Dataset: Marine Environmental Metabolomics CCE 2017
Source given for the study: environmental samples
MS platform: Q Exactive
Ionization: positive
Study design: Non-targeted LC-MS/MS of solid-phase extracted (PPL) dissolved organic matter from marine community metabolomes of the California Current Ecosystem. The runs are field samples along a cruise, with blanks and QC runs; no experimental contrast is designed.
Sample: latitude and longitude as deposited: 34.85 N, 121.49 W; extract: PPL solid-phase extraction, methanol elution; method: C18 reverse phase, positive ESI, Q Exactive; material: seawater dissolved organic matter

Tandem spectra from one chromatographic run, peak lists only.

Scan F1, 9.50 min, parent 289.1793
81.070, 1243 | 93.070, 756 | 95.086, 1075 | 105.070, 955 | 107.085, 851 | 109.065, 992 | 109.101, 848 | 119.086, 843 | 133.102, 1144 | 135.081, 644 | 145.102, 1278 | 147.081, 646 | 151.076, 1821 | 157.102, 1170 | 159.117, 1415 | 161.096, 2068 | 171.117, 5254 | 173.096, 1064 | 173.133, 735 | 175.076, 1418 | 175.112, 755 | 183.117, 773 | 185.133, 931 | 187.112, 1279 | 187.148, 842 | 189.127, 1774 | 211.148, 1045 | 225.165, 734 | 229.123, 646 | 229.159, 1443 | 231.138, 2250 | 243.174, 1223 | 253.159, 763 | 271.169, 3193 | 271.204, 661 | 289.179, 10000

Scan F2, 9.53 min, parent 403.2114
81.070, 1533 | 91.054, 1257 | 93.070, 2385 | 95.049, 1538 | 95.086, 1932 | 105.070, 2612 | 107.085, 1775 | 109.065, 1208 | 109.101, 1208 | 119.086, 3108 | 121.065, 6191 | 121.101, 1294 | 123.080, 1135 | 133.065, 1757 | 133.101, 1533 | 135.081, 1001 | 145.065, 3750 | 145.101, 1153 | 147.081, 10000 | 147.117, 1035 | 159.117, 571 | 161.096, 1482 | 171.117, 1178 | 175.112, 590 | 185.097, 560 | 187.112, 1010 | 203.107, 1151 | 217.123, 1002 | 229.123, 981 | 339.195, 1362 | 349.180, 1771 | 367.191, 2084 | 371.181, 1092 | 385.200, 1675 | 385.244, 2031 | 403.209, 7056

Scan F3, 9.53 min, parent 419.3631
81.070, 651 | 91.054, 522 | 93.070, 364 | 95.086, 717 | 105.070, 7783 | 109.101, 501 | 117.070, 3018 | 121.101, 208 | 122.096, 474 | 131.086, 3799 | 143.086, 776 | 145.101, 1497 | 155.086, 446 | 157.101, 506 | 159.117, 574 | 171.117, 208 | 173.132, 552 | 183.117, 341 | 187.148, 323 | 197.133, 395 | 201.164, 366 | 355.300, 1343 | 367.300, 605 | 384.327, 10000 | 401.353, 2676 | 419.364, 392

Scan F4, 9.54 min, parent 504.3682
109.101, 331 | 126.128, 10000 | 224.201, 211 | 400.357, 495 | 460.379, 1357 | 504.369, 1804

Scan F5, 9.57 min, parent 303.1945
81.070, 1698 | 93.070, 1731 | 95.049, 1210 | 95.086, 2822 | 105.070, 2216 | 107.086, 2247 | 109.101, 1522 | 119.086, 1886 | 121.101, 1450 | 123.117, 1137 | 133.101, 2169 | 135.081, 1609 | 145.101, 2588 | 147.117, 2283 | 151.075, 1296 | 157.102, 1379 | 159.117, 1923 | 161.133, 1122 | 171.117, 1647 | 173.096, 1163 | 173.133, 1796 | 175.112, 1311 | 183.117, 1593 | 185.132, 1417 | 187.111, 2091 | 187.148, 1208 | 197.133, 1906 | 201.128, 1326 | 229.123, 1207 | 243.138, 1389 | 243.175, 1426 | 257.154, 1292 | 257.190, 2466 | 285.149, 1619 | 285.184, 5322 | 303.194, 10000

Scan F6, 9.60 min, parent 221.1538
81.070, 259 | 85.029, 142 | 90.976, 135 | 91.054, 159 | 93.070, 311 | 95.049, 418 | 95.086, 294 | 105.070, 406 | 107.086, 462 | 109.065, 153 | 109.101, 331 | 119.086, 939 | 121.101, 409 | 123.080, 268 | 131.086, 131 | 133.101, 825 | 137.096, 235 | 145.102, 390 | 147.081, 481 | 147.117, 1687 | 151.076, 275 | 157.101, 153 | 161.097, 607 | 161.133, 1511 | 163.112, 290 | 165.091, 289 | 171.117, 275 | 175.113, 578 | 175.149, 448 | 179.106, 134 | 179.143, 244 | 185.133, 267 | 189.128, 966 | 203.106, 441 | 203.143, 398 | 221.154, 10000

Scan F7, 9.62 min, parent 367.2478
81.070, 595 | 83.086, 336 | 85.101, 10000 | 93.070, 455 | 95.086, 628 | 105.070, 755 | 107.086, 645 | 109.101, 354 | 113.096, 787 | 119.086, 378 | 121.101, 459 | 131.086, 462 | 133.101, 487 | 145.102, 479 | 147.117, 1030 | 157.102, 408 | 159.117, 1309 | 161.096, 298 | 161.133, 671 | 169.101, 363 | 171.117, 1014 | 173.133, 1448 | 175.112, 513 | 183.117, 531 | 191.143, 343 | 193.123, 292 | 201.127, 518 | 205.123, 311 | 211.148, 626 | 247.169, 2598 | 257.227, 294 | 285.221, 3022 | 303.231, 3833 | 313.216, 335 | 331.226, 1283 | 349.238, 734

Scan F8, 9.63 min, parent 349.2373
81.070, 3081 | 85.101, 10000 | 93.070, 1870 | 95.086, 3042 | 105.070, 2437 | 107.086, 2671 | 109.065, 1426 | 109.101, 1578 | 119.085, 2744 | 121.101, 1847 | 131.086, 1526 | 133.102, 3081 | 135.117, 1600 | 143.086, 1438 | 145.101, 3179 | 147.117, 1914 | 157.101, 2651 | 159.117, 3911 | 161.133, 1912 | 171.117, 3071 | 173.132, 4146 | 175.112, 1501 | 183.117, 2223 | 201.127, 1599 | 211.148, 1472 | 215.144, 1417 | 215.180, 1720 | 247.170, 1599 | 285.184, 1998 | 285.221, 4136 | 303.194, 1758 | 313.180, 2104 | 313.215, 1406 | 331.191, 3574 | 331.227, 2412 | 349.233, 3052

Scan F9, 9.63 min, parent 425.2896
81.070, 4181 | 83.086, 1364 | 93.070, 4043 | 95.049, 3876 | 95.086, 5199 | 105.070, 3801 | 107.086, 2116 | 109.065, 1304 | 109.101, 10000 | 119.086, 3880 | 121.066, 1258 | 121.101, 2239 | 123.080, 1530 | 123.117, 3270 | 131.086, 1760 | 133.101, 1750 | 135.117, 2104 | 137.133, 1791 | 143.086, 1786 | 145.101, 3614 | 147.081, 1598 | 147.117, 3793 | 149.096, 1406 | 157.101, 3510 | 159.118, 3658 | 161.096, 1300 | 171.117, 3739 | 173.097, 2243 | 183.117, 2020 | 193.159, 1240 | 209.133, 1307 | 211.149, 1531 | 225.128, 1261 | 407.217, 1720 | 407.299, 1573 | 425.287, 9077

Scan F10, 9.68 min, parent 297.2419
79.055, 1337 | 81.070, 6190 | 83.086, 3121 | 85.065, 1673 | 91.055, 1191 | 93.070, 3925 | 95.049, 1481 | 95.086, 10000 | 97.101, 1440 | 105.070, 2922 | 107.086, 5634 | 109.065, 1577 | 109.101, 5222 | 119.086, 3827 | 121.101, 4879 | 123.117, 3080 | 131.086, 1528 | 133.101, 2587 | 135.080, 1205 | 135.117, 6712 | 143.086, 1243 | 145.102, 3194 | 147.117, 2222 | 149.133, 3150 | 155.086, 1188 | 157.101, 1425 | 159.117, 1471 | 161.133, 2791 | 163.076, 1092 | 169.102, 1333 | 173.132, 1657 | 195.118, 2021 | 209.133, 3069 | 261.222, 3830 | 279.200, 1408 | 279.232, 8216

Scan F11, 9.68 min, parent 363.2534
81.070, 1713 | 85.101, 2428 | 95.086, 2004 | 105.070, 1569 | 107.086, 1472 | 109.065, 822 | 109.101, 1969 | 119.086, 2064 | 121.101, 1825 | 123.080, 656 | 123.117, 664 | 125.096, 685 | 131.086, 1517 | 133.102, 2170 | 143.086, 1646 | 145.101, 1622 | 147.117, 1575 | 157.101, 3745 | 159.117, 2197 | 161.096, 726 | 171.117, 3796 | 173.133, 1621 | 175.113, 1670 | 181.102, 765 | 185.096, 2361 | 185.132, 768 | 187.112, 1426 | 199.112, 10000 | 203.107, 1685 | 215.143, 2075 | 217.123, 5356 | 229.122, 777 | 327.232, 2144 | 345.207, 1116 | 345.244, 2177 | 363.254, 3066

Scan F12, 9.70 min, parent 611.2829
83.049, 103 | 93.070, 89 | 107.085, 99 | 109.108, 90 | 131.086, 113 | 132.102, 105 | 197.133, 83 | 202.193, 81 | 239.117, 92 | 263.826, 95 | 407.973, 98 | 421.198, 734 | 474.157, 102 | 491.245, 146 | 509.250, 98 | 531.272, 2810 | 549.282, 1625 | 551.265, 183 | 579.260, 632 | 593.273, 3167 | 611.281, 10000

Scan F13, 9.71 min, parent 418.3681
109.101, 332 | 126.128, 10000 | 403.065, 209 | 418.368, 4692

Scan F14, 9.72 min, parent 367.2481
81.070, 1932 | 83.049, 753 | 85.101, 6433 | 93.070, 887 | 95.049, 1781 | 95.086, 2397 | 105.070, 856 | 107.086, 2304 | 109.065, 852 | 109.101, 10000 | 119.086, 2290 | 121.101, 1772 | 123.081, 858 | 123.116, 824 | 131.086, 1821 | 133.101, 3076 | 145.102, 1942 | 147.117, 1869 | 149.096, 752 | 157.101, 741 | 159.117, 2371 | 161.097, 1135 | 161.133, 994 | 171.118, 2247 | 173.096, 845 | 173.133, 2311 | 181.087, 1826 | 183.117, 1135 | 187.112, 947 | 187.148, 735 | 205.122, 766 | 247.170, 1966 | 263.165, 753 | 285.222, 833 | 303.231, 3032 | 331.228, 2173

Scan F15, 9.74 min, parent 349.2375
81.070, 4890 | 93.070, 4714 | 95.086, 4756 | 105.070, 4456 | 107.086, 3792 | 109.101, 3916 | 119.086, 5264 | 121.101, 3394 | 123.081, 2725 | 123.117, 2986 | 131.086, 7119 | 133.101, 5347 | 143.086, 3247 | 145.101, 5850 | 147.117, 4028 | 157.101, 4751 | 159.117, 4280 | 161.133, 3682 | 171.117, 3870 | 173.133, 5850 | 183.117, 3220 | 185.133, 3374 | 197.133, 3354 | 201.128, 3333 | 213.164, 2727 | 215.143, 3462 | 215.180, 8789 | 229.195, 4854 | 233.117, 4990 | 239.180, 5698 | 257.190, 10000 | 303.194, 2659 | 313.180, 2864 | 331.191, 5635 | 331.227, 2766 | 349.237, 8774

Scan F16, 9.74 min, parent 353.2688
81.070, 583 | 83.086, 580 | 85.101, 10000 | 93.070, 563 | 95.086, 948 | 105.070, 1036 | 107.086, 582 | 109.101, 367 | 113.096, 623 | 119.086, 991 | 121.101, 575 | 131.086, 740 | 133.101, 501 | 145.101, 876 | 157.101, 396 | 159.117, 1049 | 161.133, 1573 | 171.117, 497 | 173.133, 1403 | 175.148, 528 | 179.143, 485 | 183.117, 464 | 185.133, 1281 | 187.148, 1129 | 197.133, 441 | 203.144, 350 | 205.159, 527 | 213.164, 335 | 231.174, 335 | 249.185, 475 | 261.185, 621 | 287.237, 1702 | 299.236, 1782 | 305.247, 376 | 317.247, 2776 | 335.258, 951

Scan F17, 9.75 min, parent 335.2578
81.070, 1118 | 83.086, 825 | 85.101, 10000 | 93.070, 920 | 95.086, 1686 | 105.070, 1101 | 107.086, 1000 | 109.101, 844 | 119.086, 1537 | 121.101, 684 | 131.086, 1251 | 133.101, 922 | 143.086, 482 | 145.101, 1393 | 147.117, 615 | 157.102, 924 | 159.117, 1744 | 161.133, 1110 | 171.117, 703 | 173.133, 1619 | 175.148, 634 | 183.117, 917 | 185.133, 1792 | 187.148, 1448 | 197.133, 853 | 203.144, 485 | 205.159, 450 | 215.144, 457 | 225.165, 554 | 231.175, 471 | 287.237, 2009 | 299.200, 649 | 299.237, 2111 | 317.211, 1052 | 317.248, 2222 | 335.258, 1168

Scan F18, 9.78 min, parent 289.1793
93.070, 826 | 95.086, 859 | 105.070, 724 | 107.086, 1066 | 109.102, 765 | 119.086, 1097 | 123.081, 820 | 131.086, 844 | 133.101, 845 | 135.081, 801 | 145.101, 1615 | 147.117, 921 | 159.081, 917 | 159.117, 892 | 161.096, 980 | 161.133, 1175 | 169.101, 726 | 171.117, 1897 | 173.097, 1455 | 173.133, 775 | 183.117, 720 | 185.133, 1543 | 187.112, 981 | 187.148, 734 | 189.128, 3025 | 195.117, 826 | 201.127, 786 | 205.086, 968 | 211.148, 1013 | 213.128, 801 | 225.165, 846 | 229.159, 1702 | 231.140, 1528 | 243.175, 1711 | 271.169, 3042 | 289.179, 10000

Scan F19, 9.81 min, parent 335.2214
81.070, 967 | 85.101, 10000 | 93.070, 1396 | 95.086, 1896 | 97.065, 859 | 105.070, 1868 | 107.086, 1500 | 109.101, 1345 | 119.086, 2028 | 121.101, 1103 | 131.086, 1873 | 133.101, 1534 | 145.101, 1919 | 147.117, 967 | 149.096, 1078 | 157.101, 1542 | 159.117, 2332 | 161.097, 878 | 161.133, 1445 | 163.112, 850 | 171.116, 1344 | 173.133, 1976 | 181.122, 960 | 183.117, 1199 | 185.133, 2637 | 187.149, 1724 | 197.133, 1266 | 215.143, 3250 | 225.164, 1005 | 285.185, 3196 | 287.236, 1945 | 299.236, 2240 | 303.195, 1863 | 317.212, 9092 | 317.248, 1868 | 335.221, 3240

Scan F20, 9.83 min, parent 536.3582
86.097, 371 | 104.107, 10000 | 132.102, 2274 | 178.108, 553 | 536.359, 7285

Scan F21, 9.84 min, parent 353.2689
81.070, 647 | 85.101, 10000 | 93.070, 734 | 95.086, 1007 | 105.070, 1194 | 107.086, 637 | 109.101, 822 | 113.096, 370 | 119.086, 1054 | 121.101, 632 | 131.086, 885 | 133.101, 515 | 143.086, 374 | 145.101, 1031 | 147.117, 445 | 157.101, 485 | 159.117, 1152 | 161.133, 1664 | 171.117, 662 | 173.133, 1483 | 175.148, 617 | 179.143, 561 | 183.117, 601 | 185.133, 1478 | 187.148, 1146 | 191.143, 376 | 193.159, 507 | 197.133, 645 | 205.159, 768 | 249.185, 414 | 261.185, 574 | 281.226, 368 | 287.236, 2103 | 299.236, 2050 | 317.248, 2854 | 335.258, 980

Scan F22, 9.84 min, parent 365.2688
81.070, 1681 | 93.070, 1355 | 95.086, 2744 | 97.101, 10000 | 105.070, 2097 | 107.086, 1577 | 109.101, 3137 | 119.086, 2461 | 121.101, 1512 | 125.096, 1421 | 131.086, 3276 | 133.101, 1183 | 137.096, 745 | 143.086, 931 | 145.101, 2627 | 147.117, 930 | 157.101, 1252 | 159.117, 2300 | 161.133, 3523 | 171.117, 1669 | 173.133, 6201 | 175.148, 1213 | 179.143, 1154 | 183.117, 808 | 185.133, 3096 | 187.148, 1815 | 189.127, 735 | 191.143, 1537 | 197.133, 742 | 203.143, 1173 | 205.159, 748 | 213.128, 904 | 299.237, 1968 | 311.236, 2314 | 329.247, 3923 | 347.259, 1483

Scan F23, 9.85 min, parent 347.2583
81.070, 2896 | 93.070, 2190 | 95.086, 3987 | 97.101, 10000 | 105.070, 2178 | 107.085, 3179 | 109.101, 3870 | 119.086, 3594 | 121.101, 2009 | 125.096, 1670 | 131.086, 3115 | 133.101, 2047 | 135.117, 1359 | 143.086, 1643 | 145.101, 3062 | 157.101, 2520 | 159.117, 3528 | 161.096, 1495 | 161.132, 3123 | 171.117, 2668 | 173.133, 6084 | 175.148, 1727 | 183.117, 1437 | 185.132, 4021 | 187.149, 2079 | 189.128, 1743 | 191.143, 1631 | 203.143, 1570 | 213.128, 2047 | 223.149, 1620 | 231.138, 1351 | 299.237, 2084 | 311.237, 2844 | 329.211, 1687 | 329.248, 5571 | 347.259, 4167

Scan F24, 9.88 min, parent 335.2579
81.070, 4055 | 85.101, 3385 | 93.070, 3880 | 95.086, 6073 | 105.070, 4597 | 107.086, 7219 | 109.101, 7008 | 119.086, 8065 | 121.101, 5783 | 131.086, 4382 | 133.101, 5591 | 145.102, 7543 | 147.117, 3468 | 157.101, 6202 | 159.117, 8468 | 161.132, 3537 | 163.112, 2715 | 171.117, 3481 | 173.133, 6922 | 175.148, 6413 | 185.133, 4475 | 187.148, 7417 | 191.143, 2644 | 197.133, 3367 | 199.148, 4310 | 201.164, 3729 | 203.144, 2810 | 211.149, 4178 | 217.159, 2873 | 257.190, 2910 | 287.237, 10000 | 299.237, 7087 | 317.173, 3058 | 317.211, 5499 | 317.248, 9564 | 335.259, 5066

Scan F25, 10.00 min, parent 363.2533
81.070, 5439 | 83.049, 2774 | 90.977, 6793 | 91.054, 2530 | 93.070, 5682 | 95.086, 7254 | 105.070, 7142 | 107.086, 5663 | 109.065, 5897 | 109.101, 3300 | 119.086, 6127 | 121.101, 6059 | 123.117, 2386 | 131.086, 5934 | 133.101, 5324 | 143.086, 2393 | 145.102, 2872 | 147.117, 5346 | 157.101, 5772 | 159.117, 5560 | 161.133, 2601 | 171.117, 5585 | 173.133, 3074 | 185.133, 2346 | 187.111, 2539 | 189.129, 2484 | 199.112, 3235 | 203.107, 2617 | 211.148, 3207 | 217.124, 2416 | 299.236, 2182 | 327.196, 2321 | 327.232, 3123 | 345.206, 4393 | 345.243, 4891 | 363.254, 10000

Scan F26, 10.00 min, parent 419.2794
83.013, 176 | 93.070, 86 | 95.049, 202 | 95.086, 219 | 97.101, 403 | 107.086, 241 | 109.102, 266 | 113.060, 137 | 119.086, 89 | 121.101, 178 | 123.080, 88 | 125.096, 386 | 135.081, 227 | 135.117, 82 | 137.097, 360 | 139.112, 191 | 151.112, 200 | 153.127, 269 | 180.115, 300 | 181.122, 2910 | 191.107, 156 | 209.117, 4045 | 211.170, 189 | 219.139, 164 | 221.154, 202 | 265.144, 207 | 321.170, 737 | 401.229, 388 | 419.281, 10000

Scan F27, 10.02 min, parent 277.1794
81.070, 201 | 95.085, 273 | 107.086, 277 | 109.101, 254 | 119.086, 244 | 133.101, 219 | 147.044, 7632 | 147.117, 261 | 159.117, 225 | 165.055, 10000 | 203.107, 2063 | 221.118, 5205 | 259.169, 819 | 277.179, 776

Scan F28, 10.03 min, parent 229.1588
81.070, 1593 | 83.085, 469 | 93.070, 343 | 95.050, 398 | 95.086, 1196 | 105.034, 1161 | 105.070, 221 | 107.086, 278 | 119.085, 371 | 121.065, 1749 | 133.102, 315 | 135.080, 350 | 145.101, 967 | 147.081, 10000 | 151.039, 2505 | 155.085, 491 | 157.101, 334 | 159.081, 1266 | 159.117, 398 | 161.097, 223 | 169.101, 255 | 171.117, 428 | 173.097, 3010 | 173.133, 438 | 183.117, 492 | 185.132, 350 | 187.113, 354 | 187.149, 335 | 211.109, 294 | 211.126, 1401 | 211.147, 454 | 229.159, 4912

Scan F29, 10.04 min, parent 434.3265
79.054, 204 | 81.070, 298 | 93.070, 408 | 105.070, 236 | 107.086, 405 | 109.065, 223 | 109.101, 333 | 112.112, 10000 | 118.050, 776 | 133.102, 315 | 135.118, 271 | 177.128, 255 | 220.935, 225 | 248.070, 212 | 365.147, 203 | 398.308, 241 | 402.235, 215 | 416.318, 2661 | 434.327, 7515

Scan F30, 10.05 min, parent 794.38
81.070, 549 | 137.097, 531 | 184.074, 757 | 472.857, 462 | 532.329, 1101 | 542.906, 562 | 550.034, 479 | 695.780, 511 | 704.414, 928 | 722.389, 1827 | 740.393, 714 | 794.382, 10000

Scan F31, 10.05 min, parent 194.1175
93.070, 989 | 95.049, 1293 | 105.070, 260 | 107.049, 347 | 107.086, 381 | 109.065, 303 | 111.969, 535 | 121.065, 635 | 121.101, 1138 | 129.979, 287 | 131.085, 539 | 135.044, 4626 | 138.091, 861 | 149.060, 358 | 149.096, 6699 | 151.112, 244 | 177.091, 948 | 194.118, 10000

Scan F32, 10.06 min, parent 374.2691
81.070, 540 | 91.054, 382 | 93.070, 1459 | 95.049, 1138 | 95.086, 437 | 99.080, 252 | 105.070, 346 | 107.086, 1464 | 109.065, 431 | 112.076, 647 | 119.086, 438 | 121.065, 386 | 121.101, 1716 | 123.044, 338 | 123.117, 347 | 131.085, 528 | 133.102, 281 | 135.117, 737 | 138.091, 927 | 140.071, 644 | 145.101, 274 | 147.117, 303 | 149.096, 10000 | 151.111, 516 | 161.096, 260 | 161.133, 273 | 173.133, 267 | 175.148, 597 | 177.091, 3494 | 194.118, 7671 | 199.148, 320 | 206.118, 627 | 255.232, 701 | 285.222, 235 | 313.215, 253 | 330.242, 448

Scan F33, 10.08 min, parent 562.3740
86.097, 399 | 104.107, 10000 | 132.102, 2373 | 178.108, 560 | 562.375, 7446

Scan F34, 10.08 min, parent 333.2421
81.070, 1142 | 93.070, 1224 | 95.086, 1873 | 105.070, 1567 | 107.086, 2224 | 109.101, 1011 | 119.086, 3171 | 121.101, 1526 | 123.117, 1060 | 131.086, 2450 | 133.101, 2432 | 143.086, 1617 | 145.102, 2146 | 147.117, 1360 | 157.101, 2607 | 159.117, 2031 | 161.133, 1188 | 171.117, 2720 | 173.133, 10000 | 183.117, 1951 | 185.133, 3950 | 187.149, 1450 | 189.127, 1769 | 191.143, 1497 | 195.117, 970 | 197.132, 2377 | 199.148, 2277 | 209.133, 1235 | 215.143, 1237 | 217.158, 1478 | 271.206, 1727 | 285.222, 1223 | 287.200, 1111 | 297.221, 2067 | 315.195, 1420 | 315.232, 4797

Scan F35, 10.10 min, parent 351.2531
81.070, 1548 | 83.086, 494 | 85.101, 1810 | 93.070, 966 | 95.086, 1655 | 99.080, 881 | 105.070, 977 | 107.086, 1505 | 109.065, 573 | 119.086, 1254 | 121.102, 1299 | 131.086, 1722 | 133.102, 1459 | 135.080, 521 | 143.086, 568 | 145.102, 1902 | 147.117, 1102 | 157.102, 1637 | 159.117, 2069 | 161.133, 1058 | 171.117, 1631 | 173.133, 10000 | 183.117, 542 | 185.132, 2195 | 187.148, 880 | 189.128, 997 | 191.143, 991 | 197.132, 1108 | 199.149, 1598 | 201.127, 954 | 215.143, 1034 | 217.160, 1340 | 271.206, 533 | 297.221, 1450 | 315.231, 2925 | 333.242, 603

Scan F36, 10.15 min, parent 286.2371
128.107, 4185 | 156.102, 10000 | 174.113, 1572 | 251.201, 246 | 286.240, 478

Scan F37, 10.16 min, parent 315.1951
81.070, 1096 | 85.101, 888 | 93.070, 1162 | 95.049, 437 | 95.086, 1321 | 105.070, 906 | 107.086, 1115 | 109.101, 718 | 119.086, 921 | 121.101, 1066 | 123.081, 743 | 131.086, 897 | 133.101, 1283 | 143.086, 825 | 145.102, 1204 | 147.117, 897 | 157.102, 1163 | 159.117, 1470 | 161.096, 708 | 171.117, 980 | 173.097, 437 | 173.133, 1266 | 175.112, 425 | 183.117, 770 | 185.133, 983 | 187.112, 3037 | 195.117, 892 | 199.112, 878 | 199.148, 396 | 211.149, 726 | 229.195, 2489 | 269.190, 1094 | 297.185, 3230 | 297.216, 434 | 297.256, 386 | 315.195, 10000

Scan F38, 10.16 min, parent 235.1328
81.070, 305 | 93.070, 600 | 95.086, 536 | 97.065, 226 | 105.070, 598 | 107.086, 629 | 109.102, 274 | 119.086, 1083 | 121.102, 599 | 123.081, 266 | 133.065, 1017 | 133.101, 1129 | 135.081, 238 | 135.116, 247 | 145.101, 259 | 147.081, 777 | 147.117, 697 | 151.076, 234 | 157.102, 228 | 159.117, 229 | 161.097, 555 | 161.132, 635 | 171.117, 243 | 175.076, 1616 | 175.112, 762 | 175.148, 1164 | 179.071, 1342 | 179.107, 790 | 188.083, 539 | 189.127, 1171 | 189.164, 1266 | 193.122, 312 | 203.144, 283 | 217.123, 10000 | 217.158, 717 | 235.133, 5933

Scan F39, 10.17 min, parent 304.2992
80.050, 121 | 91.054, 4106 | 212.238, 2415 | 304.300, 10000

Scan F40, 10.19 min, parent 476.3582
104.107, 9316 | 132.102, 1947 | 433.232, 435 | 476.359, 10000
